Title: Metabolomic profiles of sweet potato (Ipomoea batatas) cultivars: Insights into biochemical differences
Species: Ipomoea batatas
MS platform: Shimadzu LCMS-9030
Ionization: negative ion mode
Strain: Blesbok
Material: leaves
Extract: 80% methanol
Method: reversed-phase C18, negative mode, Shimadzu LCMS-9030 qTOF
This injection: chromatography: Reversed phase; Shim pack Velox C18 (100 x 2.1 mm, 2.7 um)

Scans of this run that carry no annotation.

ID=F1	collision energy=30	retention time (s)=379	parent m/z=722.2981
ProductMz|RelativeIntensity
119.0346|6
161.0452|7
179.0555|9
235.0824|16
277.2175|46
278.2208|48
397.1355|100
398.1391|77
415.1462|39
416.1494|36
END

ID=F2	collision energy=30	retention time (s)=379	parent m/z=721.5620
ProductMz|RelativeIntensity
101.0241|4
119.0343|4
125.0240|5
161.0446|4
179.0557|5
235.0820|13
277.2173|56
305.0878|4
397.1356|100
415.1462|41
END

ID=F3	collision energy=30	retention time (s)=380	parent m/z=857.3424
ProductMz|RelativeIntensity
112.9852|100
180.9724|62
END

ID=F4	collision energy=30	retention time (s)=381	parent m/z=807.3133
ProductMz|RelativeIntensity
100.9331|53
130.9437|100
END

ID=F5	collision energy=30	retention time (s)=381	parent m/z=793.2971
ProductMz|RelativeIntensity
116.9279|100
END

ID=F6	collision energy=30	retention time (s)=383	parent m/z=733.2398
ProductMz|RelativeIntensity
571.1783|4
614.2027|89
687.2344|28
689.2502|18
733.2381|100
END

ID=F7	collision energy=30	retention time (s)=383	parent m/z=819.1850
ProductMz|RelativeIntensity
100.9327|54
130.9434|100
323.7151|4
END

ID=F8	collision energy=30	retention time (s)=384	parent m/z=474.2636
ProductMz|RelativeIntensity
277.2179|100
END

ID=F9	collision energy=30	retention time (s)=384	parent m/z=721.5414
ProductMz|RelativeIntensity
125.0239|4
143.0349|4
161.0453|4
179.0557|5
235.0822|11
277.2175|50
305.0880|4
397.1357|100
415.1464|41
END

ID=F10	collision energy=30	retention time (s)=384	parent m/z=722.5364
ProductMz|RelativeIntensity
101.0241|7
125.0239|8
179.0557|9
235.0821|16
277.2172|48
278.2209|46
397.1357|100
398.1389|89
415.1467|43
416.1494|36
END

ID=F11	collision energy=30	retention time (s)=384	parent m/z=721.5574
ProductMz|RelativeIntensity
125.0236|4
143.0344|4
161.0453|5
179.0558|5
235.0819|11
277.2173|56
305.0885|4
397.1354|100
415.1461|42
END

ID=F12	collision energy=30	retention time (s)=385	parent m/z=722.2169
ProductMz|RelativeIntensity
119.0346|6
179.0558|7
235.0824|13
236.0858|7
277.2174|42
278.2210|41
397.1357|100
398.1394|75
415.1462|39
416.1495|31
END
